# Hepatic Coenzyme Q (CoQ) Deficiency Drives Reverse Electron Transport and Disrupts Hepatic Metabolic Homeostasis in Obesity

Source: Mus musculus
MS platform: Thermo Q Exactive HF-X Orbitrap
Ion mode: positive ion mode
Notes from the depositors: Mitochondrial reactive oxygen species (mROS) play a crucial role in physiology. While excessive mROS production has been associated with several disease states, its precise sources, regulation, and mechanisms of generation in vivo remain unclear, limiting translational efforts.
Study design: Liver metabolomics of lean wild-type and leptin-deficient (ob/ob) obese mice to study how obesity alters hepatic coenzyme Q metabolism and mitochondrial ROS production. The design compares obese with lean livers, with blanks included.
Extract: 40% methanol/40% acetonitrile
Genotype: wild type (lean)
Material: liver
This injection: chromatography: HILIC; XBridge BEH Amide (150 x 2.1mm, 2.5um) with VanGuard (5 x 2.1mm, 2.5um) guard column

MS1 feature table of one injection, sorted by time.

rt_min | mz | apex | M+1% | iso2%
5.92 | 628.805 | 1.1e5 | - | -
5.92 | 137.936 | 1.0e5 | - | -
5.92 | 488.836 | 9.2e4 | - | -
5.92 | 748.764 | 8.4e4 | - | -
5.92 | 586.813 | 8.3e4 | - | -
5.92 | 594.878 | 7.9e4 | - | -
5.92 | 453.210 | 7.7e4 | 25 | -
5.92 | 590.858 | 7.4e4 | - | -
5.92 | 318.879 | 7.4e4 | - | -
5.92 | 278.952 | 6.7e4 | - | -
5.92 | 652.784 | 6.7e4 | - | -
5.92 | 358.853 | 6.3e4 | - | -
5.92 | 846.741 | 6.3e4 | - | -
5.92 | 388.861 | 6.1e4 | - | -
5.92 | 409.271 | 6.0e4 | - | -
5.92 | 516.871 | 5.6e4 | - | -
5.92 | 750.762 | 5.3e4 | - | -
5.92 | 77.927 | 5.0e4 | - | -
5.92 | 688.836 | 4.7e4 | - | -
5.92 | 220.902 | 4.6e4 | - | -
5.92 | 668.740 | 4.6e4 | - | -
5.92 | 670.864 | 4.0e4 | - | -
5.92 | 418.893 | 3.6e4 | - | -
5.92 | 692.855 | 3.6e4 | - | -
5.92 | 79.990 | 3.5e4 | - | -
5.92 | 396.900 | 3.0e4 | - | -
5.92 | 474.803 | 2.7e4 | - | -
5.92 | 596.876 | 2.6e4 | - | -
5.92 | 570.763 | 2.4e4 | - | -
5.92 | 497.236 | 2.4e4 | - | -
5.92 | 99.532 | 2.3e4 | - | -
5.92 | 474.784 | 1.9e4 | - | -
5.92 | 670.739 | 1.9e4 | - | -
5.92 | 209.105 | 1.8e4 | - | -
5.94 | 356.855 | 2.1e5 | - | -
5.94 | 182.888 | 1.4e5 | - | -
5.94 | 496.901 | 9.7e4 | - | -
5.94 | 470.864 | 6.8e4 | - | -
5.94 | 312.902 | 4.9e4 | - | -
5.94 | 554.808 | 4.6e4 | - | -
5.94 | 428.796 | 4.5e4 | - | -
5.94 | 472.786 | 4.4e4 | - | -
5.94 | 374.809 | 4.3e4 | - | -
5.94 | 138.920 | 3.9e4 | - | -
5.94 | 530.819 | 3.6e4 | - | -
5.94 | 498.898 | 2.7e4 | - | -
5.94 | 232.074 | 2.2e4 | - | -
5.96 | 350.896 | 1.8e5 | - | -
5.96 | 474.910 | 1.0e5 | - | -
5.96 | 156.042 | 8.7e4 | - | -
5.96 | 281.090 | 5.1e4 | - | -
5.96 | 429.240 | 4.8e4 | - | -
5.96 | 212.956 | 3.6e4 | - | -
5.96 | 232.842 | 2.9e4 | - | -
5.96 | 298.922 | 2.4e4 | - | -
5.96 | 441.261 | 1.7e4 | - | -
5.98 | 252.919 | 1.4e5 | - | -
5.98 | 334.922 | 1.3e5 | - | -
5.98 | 351.099 | 9.5e4 | - | -
5.98 | 214.963 | 9.2e4 | - | -
5.98 | 258.936 | 8.6e4 | - | -
5.98 | 298.814 | 7.7e4 | - | -
5.98 | 340.882 | 6.3e4 | - | -
5.98 | 416.868 | 4.9e4 | - | -
5.98 | 458.936 | 4.3e4 | - | -
5.98 | 122.965 | 3.8e4 | - | -
5.98 | 378.931 | 3.6e4 | - | -
5.98 | 292.854 | 3.6e4 | - | -
5.98 | 452.919 | 3.6e4 | - | -
5.98 | 442.962 | 3.4e4 | - | -
5.98 | 336.918 | 2.9e4 | - | -
5.98 | 324.908 | 2.6e4 | - | -
5.98 | 276.832 | 2.0e4 | - | -
5.98 | 254.917 | 1.8e4 | - | -
6.00 | 78.956 | 1.8e5 | - | -
6.00 | 269.966 | 1.6e5 | - | -
6.00 | 284.972 | 1.2e5 | - | -
6.00 | 120.982 | 9.4e4 | - | -
6.00 | 282.840 | 8.4e4 | - | -
6.00 | 138.993 | 7.6e4 | - | -
6.00 | 354.942 | 7.2e4 | - | -
6.00 | 236.888 | 5.7e4 | - | -
6.00 | 216.868 | 4.8e4 | - | -
6.00 | 318.891 | 4.5e4 | - | -
6.00 | 154.942 | 4.4e4 | - | -
6.00 | 400.894 | 4.1e4 | - | -
6.00 | 201.933 | 3.0e4 | - | -
6.00 | 204.968 | 2.1e4 | - | -
6.00 | 297.926 | 1.9e4 | - | -
6.00 | 230.096 | 1.7e4 | - | -
6.00 | 282.897 | 1.7e4 | - | -
6.00 | 80.952 | 1.7e4 | - | -
6.03 | 267.968 | 1.6e5 | - | -
6.03 | 76.076 | 1.5e5 | - | -
6.03 | 360.959 | 1.2e5 | - | -
6.03 | 236.945 | 8.7e4 | - | -
6.03 | 200.894 | 4.8e4 | - | -
6.03 | 276.880 | 4.6e4 | - | -
6.03 | 234.870 | 4.0e4 | - | -
6.03 | 436.945 | 3.6e4 | - | -
6.03 | 307.028 | 3.0e4 | - | -
6.03 | 195.018 | 2.1e4 | - | -
6.03 | 358.883 | 2.0e4 | - | -
6.03 | 116.071 | 1.7e4 | - | -
6.03 | 194.877 | 1.6e4 | - | -
6.03 | 112.932 | 1.6e4 | - | -
6.03 | 182.025 | 1.6e4 | - | -
6.05 | 318.948 | 8.3e4 | - | -
6.05 | 201.027 | 7.6e4 | - | -
6.05 | 220.914 | 6.1e4 | - | -
6.05 | 266.866 | 6.0e4 | - | -
6.05 | 146.926 | 4.7e4 | - | -
6.05 | 302.917 | 4.4e4 | - | -
6.05 | 176.023 | 4.2e4 | - | -
6.05 | 176.983 | 3.3e4 | - | -
6.05 | 139.972 | 2.6e4 | - | -
6.05 | 312.931 | 2.5e4 | - | -
6.05 | 394.934 | 1.9e4 | - | -
6.05 | 171.993 | 1.7e4 | - | -
6.05 | 100.076 | 1.6e4 | - | -
6.05 | 80.989 | 1.5e4 | - | -
6.07 | 177.007 | 1.7e5 | - | -
6.07 | 146.081 | 8.9e4 | - | -
6.07 | 142.035 | 8.0e4 | - | -
6.07 | 260.906 | 6.6e4 | - | -
6.07 | 218.896 | 5.3e4 | - | -
6.07 | 120.081 | 3.4e4 | - | -
6.07 | 132.102 | 3.3e4 | - | -
6.07 | 184.046 | 3.2e4 | - | -
6.07 | 178.903 | 3.0e4 | - | -
6.07 | 177.981 | 2.9e4 | - | -
6.07 | 126.022 | 2.5e4 | - | -
6.07 | 97.077 | 2.2e4 | - | -
6.07 | 300.841 | 2.1e4 | - | -
6.07 | 342.909 | 2.0e4 | - | -
6.07 | 106.087 | 1.9e4 | - | -
6.07 | 219.018 | 1.6e4 | - | -
6.07 | 306.858 | 1.6e4 | - | -
6.10 | 165.051 | 2.1e5 | 12 | -
6.10 | 131.962 | 1.1e5 | - | -
6.10 | 210.899 | 5.7e4 | - | -
6.10 | 250.892 | 5.4e4 | - | -
6.10 | 184.920 | 4.8e4 | - | -
6.10 | 274.975 | 4.5e4 | - | -
6.10 | 113.108 | 4.4e4 | - | -
6.10 | 256.070 | 4.0e4 | - | -
6.10 | 241.050 | 3.7e4 | - | -
6.10 | 326.878 | 2.9e4 | - | -
6.10 | 147.978 | 2.7e4 | - | -
6.10 | 220.181 | 2.4e4 | - | -
6.10 | 154.134 | 2.1e4 | - | -
6.10 | 378.903 | 2.1e4 | - | -
6.10 | 196.145 | 1.6e4 | - | -
6.10 | 96.081 | 1.5e4 | - | -
6.12 | 133.086 | 2.1e5 | - | -
6.12 | 160.097 | 1.1e5 | - | -
6.12 | 137.107 | 9.9e4 | - | -
6.12 | 237.911 | 9.8e4 | 17 | -
6.12 | 116.986 | 8.2e4 | - | -
6.12 | 212.897 | 5.4e4 | - | -
6.12 | 162.969 | 5.0e4 | - | -
6.12 | 154.005 | 4.8e4 | - | -
6.12 | 276.940 | 3.6e4 | - | -
6.12 | 284.867 | 3.3e4 | - | -
6.12 | 213.970 | 2.7e4 | - | -
6.12 | 139.123 | 2.4e4 | - | -
6.12 | 156.979 | 2.0e4 | - | -
6.12 | 175.001 | 2.0e4 | - | -
6.12 | 384.920 | 2.0e4 | - | -
6.12 | 265.887 | 2.0e4 | - | -
6.12 | 280.926 | 1.9e4 | - | -
6.12 | 259.907 | 1.8e4 | - | -
6.12 | 326.844 | 1.7e4 | - | -
6.15 | 218.034 | 1.2e5 | - | -
6.15 | 254.071 | 9.1e4 | - | -
6.15 | 177.139 | 6.1e4 | - | -
6.15 | 159.016 | 5.9e4 | - | -
6.15 | 274.941 | 5.2e4 | - | -
6.15 | 130.159 | 4.7e4 | - | -
6.15 | 313.143 | 3.8e4 | - | -
6.15 | 131.082 | 3.3e4 | - | -
6.15 | 288.916 | 3.2e4 | - | -
6.15 | 324.846 | 3.2e4 | - | -
6.15 | 191.154 | 2.6e4 | - | -
6.15 | 152.071 | 2.5e4 | - | -
6.15 | 161.165 | 2.5e4 | - | -
6.15 | 241.153 | 2.2e4 | - | -
6.15 | 188.176 | 2.2e4 | - | -
6.15 | 192.888 | 2.1e4 | - | -
6.15 | 123.092 | 1.7e4 | - | -
6.15 | 205.170 | 1.5e4 | - | -
6.17 | 194.118 | 1.5e5 | - | -
6.17 | 297.991 | 1.5e5 | 10 | -
6.17 | 129.102 | 9.3e4 | - | -
6.17 | 92.017 | 8.0e4 | - | -
6.17 | 153.991 | 6.7e4 | - | -
6.17 | 159.970 | 5.3e4 | - | -
6.17 | 229.977 | 4.7e4 | - | -
6.17 | 202.180 | 3.9e4 | - | -
6.17 | 112.023 | 3.5e4 | - | -
6.17 | 122.081 | 3.1e4 | - | -
6.17 | 90.092 | 3.0e4 | - | -
6.17 | 311.980 | 2.5e4 | - | -
6.17 | 182.026 | 2.4e4 | - | -
6.17 | 322.847 | 2.2e4 | - | -
6.17 | 165.139 | 2.2e4 | - | -
6.17 | 168.150 | 2.0e4 | - | -
6.17 | 125.025 | 1.5e4 | - | -
6.17 | 240.999 | 1.5e4 | - | -
6.20 | 152.049 | 1.8e5 | - | -
6.20 | 327.201 | 1.5e5 | 22 | -
6.20 | 118.087 | 1.4e5 | - | -
6.20 | 152.022 | 7.5e4 | - | -
6.20 | 212.149 | 6.2e4 | - | -
6.20 | 240.181 | 4.3e4 | - | -
6.20 | 96.958 | 3.8e4 | - | -
6.20 | 253.176 | 3.5e4 | - | -
6.20 | 194.886 | 3.0e4 | - | -
6.20 | 162.006 | 2.9e4 | - | -
6.20 | 378.960 | 2.7e4 | - | -
6.20 | 204.123 | 2.7e4 | - | -
6.20 | 172.944 | 2.4e4 | - | -
6.20 | 174.031 | 2.4e4 | - | -
6.20 | 139.972 | 2.0e4 | - | -
6.20 | 476.307 | 1.9e4 | - | -
6.20 | 101.116 | 1.5e4 | - | -
6.20 | 180.150 | 1.5e4 | - | -
6.22 | 133.074 | 2.0e5 | - | -
6.22 | 338.968 | 1.6e5 | 9 | -
6.22 | 157.975 | 1.5e5 | - | -
6.22 | 158.973 | 1.2e5 | - | -
6.22 | 177.112 | 1.2e5 | - | -
6.22 | 256.965 | 9.8e4 | - | -
6.22 | 112.979 | 9.6e4 | - | -
6.22 | 185.022 | 7.1e4 | - | -
6.22 | 168.123 | 6.9e4 | - | -
6.22 | 345.231 | 6.8e4 | - | -
6.22 | 296.957 | 6.5e4 | - | -
6.22 | 114.067 | 6.1e4 | - | -
6.22 | 141.998 | 5.8e4 | - | -
6.22 | 255.981 | 5.3e4 | - | -
6.22 | 140.997 | 4.3e4 | - | -
6.22 | 214.954 | 3.8e4 | - | -
6.22 | 240.056 | 3.8e4 | - | -
6.22 | 298.953 | 3.2e4 | - | -
6.22 | 286.918 | 3.2e4 | - | -
6.22 | 297.202 | 3.1e4 | - | -
6.22 | 362.929 | 2.8e4 | - | -
6.22 | 358.368 | 2.6e4 | - | -
6.22 | 299.970 | 2.5e4 | - | -
6.22 | 164.967 | 2.3e4 | - | -
6.22 | 213.160 | 2.0e4 | - | -
6.22 | 284.207 | 1.9e4 | - | -
6.22 | 117.103 | 1.9e4 | - | -
6.22 | 339.963 | 1.9e4 | - | -
6.22 | 192.102 | 1.7e4 | - | -
6.22 | 253.239 | 1.6e4 | - | -
6.24 | 122.072 | 1.2e5 | - | -
6.24 | 247.058 | 1.1e5 | - | -
6.24 | 204.940 | 1.0e5 | - | -
6.24 | 244.932 | 9.4e4 | - | -
6.24 | 225.208 | 7.7e4 | - | -
6.24 | 202.922 | 7.2e4 | - | -
6.24 | 133.960 | 6.5e4 | - | -
6.24 | 162.929 | 5.0e4 | - | -
6.24 | 145.979 | 4.5e4 | - | -
6.24 | 216.033 | 3.1e4 | - | -
6.24 | 204.016 | 3.0e4 | - | -
6.24 | 140.032 | 2.6e4 | - | -
6.24 | 460.963 | 1.6e4 | - | -
6.24 | 141.983 | 1.6e4 | - | -
6.24 | 392.288 | 1.5e4 | - | -
6.26 | 138.993 | 9.2e4 | - | -
6.26 | 420.971 | 5.9e4 | - | -
6.26 | 318.900 | 4.9e4 | - | -
6.26 | 152.949 | 4.0e4 | - | -
6.26 | 144.048 | 3.9e4 | - | -
6.26 | 263.977 | 2.7e4 | - | -
6.26 | 392.907 | 2.7e4 | - | -
6.28 | 258.044 | 8.7e4 | - | -
6.28 | 280.954 | 6.0e4 | - | -
6.28 | 356.913 | 3.8e4 | - | -
6.28 | 502.974 | 2.9e4 | - | -
6.28 | 217.163 | 1.6e4 | - | -
6.30 | 562.930 | 2.1e5 | - | -
6.30 | 393.209 | 2.1e5 | 18 | -
6.30 | 392.990 | 2.1e5 | - | -
6.30 | 267.089 | 1.9e5 | - | -
6.30 | 366.975 | 1.8e5 | - | -
6.30 | 414.955 | 1.6e5 | - | -
6.30 | 269.994 | 1.5e5 | - | -
6.30 | 187.991 | 1.4e5 | - | -
6.30 | 468.976 | 1.4e5 | - | -
6.30 | 448.979 | 1.4e5 | - | -
6.30 | 532.952 | 1.3e5 | - | -
6.30 | 146.019 | 1.2e5 | - | -
6.30 | 550.979 | 1.1e5 | - | -
6.30 | 614.955 | 1.1e5 | - | -
6.30 | 368.946 | 1.1e5 | 18 | -
6.30 | 466.980 | 1.0e5 | - | -
6.30 | 393.297 | 8.9e4 | - | -
6.30 | 376.942 | 7.9e4 | - | -
6.30 | 413.266 | 7.2e4 | - | -
6.30 | 254.983 | 6.7e4 | - | -
6.30 | 247.004 | 6.7e4 | - | -
6.30 | 219.109 | 6.6e4 | - | -
6.30 | 242.962 | 6.6e4 | - | -
6.30 | 293.955 | 5.9e4 | - | -
6.30 | 308.934 | 5.3e4 | - | -
6.30 | 574.940 | 5.1e4 | - | -
6.30 | 281.952 | 3.8e4 | - | -
6.30 | 221.163 | 3.8e4 | - | -
6.30 | 348.977 | 3.5e4 | - | -
6.30 | 162.025 | 3.1e4 | - | -
6.30 | 194.079 | 2.9e4 | - | -
6.30 | 400.903 | 2.2e4 | - | -
6.30 | 215.126 | 2.1e4 | - | -
6.32 | 210.957 | 1.4e5 | - | -
6.32 | 301.141 | 1.2e5 | 17 | -
6.32 | 386.973 | 9.8e4 | - | -
6.32 | 450.949 | 8.8e4 | - | -
6.32 | 193.131 | 7.7e4 | - | -
6.32 | 384.977 | 7.7e4 | - | -
6.32 | 105.988 | 7.3e4 | - | -
6.32 | 437.236 | 6.2e4 | - | -
6.32 | 335.125 | 6.0e4 | - | -
6.32 | 266.975 | 5.6e4 | - | -
6.32 | 140.068 | 4.8e4 | - | -
6.32 | 136.073 | 4.7e4 | - | -
6.32 | 490.942 | 4.2e4 | - | -
6.32 | 118.062 | 3.7e4 | - | -
6.32 | 363.955 | 3.3e4 | - | -
6.32 | 362.957 | 3.1e4 | - | -
6.32 | 367.952 | 2.9e4 | - | -
6.32 | 492.938 | 2.8e4 | - | -
6.32 | 390.937 | 2.6e4 | - | -
6.32 | 329.006 | 2.2e4 | - | -
6.32 | 288.992 | 2.2e4 | - | -
6.32 | 345.980 | 2.1e4 | - | -
6.32 | 282.950 | 2.0e4 | - | -
6.32 | 410.934 | 1.8e4 | - | -
6.34 | 321.986 | 2.1e5 | - | -
6.34 | 256.014 | 1.8e5 | - | -
6.34 | 245.049 | 8.3e4 | - | -
6.34 | 149.993 | 8.0e4 | - | -
6.34 | 408.938 | 3.9e4 | - | -
6.34 | 544.962 | 2.9e4 | - | -
6.34 | 285.948 | 2.7e4 | - | -
6.34 | 222.967 | 2.2e4 | - | -
6.34 | 217.047 | 1.7e4 | - | -
6.37 | 168.946 | 1.6e5 | - | -
6.37 | 292.008 | 1.6e5 | - | -
6.37 | 174.012 | 1.3e5 | - | -
6.37 | 214.112 | 1.2e5 | - | -
6.37 | 274.910 | 1.2e5 | - | -
6.37 | 279.976 | 1.2e5 | - | -
6.37 | 286.943 | 1.1e5 | 16 | -
6.37 | 185.959 | 1.0e5 | - | -
6.37 | 345.948 | 9.1e4 | - | -
6.37 | 374.011 | 8.6e4 | - | -
6.37 | 176.128 | 7.2e4 | - | -
6.37 | 232.972 | 6.6e4 | - | -
6.37 | 210.990 | 6.3e4 | - | -
6.37 | 239.983 | 6.1e4 | - | -
6.37 | 332.001 | 5.6e4 | - | -
6.37 | 187.957 | 5.6e4 | - | -
6.37 | 456.014 | 4.5e4 | - | -
6.37 | 340.882 | 3.8e4 | - | -
6.37 | 296.918 | 3.7e4 | - | -
6.37 | 462.959 | 3.5e4 | - | -
6.37 | 146.165 | 3.4e4 | - | -
6.37 | 397.972 | 3.3e4 | - | -
6.37 | 199.949 | 2.1e4 | - | -
6.39 | 210.005 | 1.5e5 | - | -
6.39 | 188.023 | 1.3e5 | - | -
6.39 | 162.074 | 1.0e5 | - | -
6.39 | 249.998 | 8.8e4 | - | -
6.39 | 267.968 | 8.7e4 | - | -
6.39 | 269.966 | 8.4e4 | - | -
6.39 | 273.959 | 4.7e4 | - | -
6.39 | 315.969 | 4.6e4 | - | -
6.39 | 167.995 | 4.3e4 | - | -
6.39 | 339.930 | 4.0e4 | - | -
6.39 | 228.016 | 3.5e4 | - | -
6.39 | 379.923 | 3.1e4 | - | -
6.39 | 251.032 | 2.9e4 | - | -
6.39 | 355.962 | 2.8e4 | - | -
6.39 | 207.987 | 2.8e4 | - | -
6.39 | 229.050 | 2.3e4 | - | -
6.39 | 223.009 | 2.2e4 | - | -
6.39 | 273.167 | 2.2e4 | - | -
6.39 | 146.926 | 1.7e4 | - | -
6.39 | 118.123 | 1.6e4 | - | -
6.39 | 234.197 | 1.6e4 | - | -
6.41 | 146.093 | 1.7e5 | - | -
6.41 | 265.061 | 9.8e4 | - | -
6.41 | 266.097 | 5.2e4 | - | -
6.41 | 267.059 | 4.4e4 | - | -
6.41 | 253.176 | 3.6e4 | - | -
6.41 | 380.956 | 3.4e4 | - | -
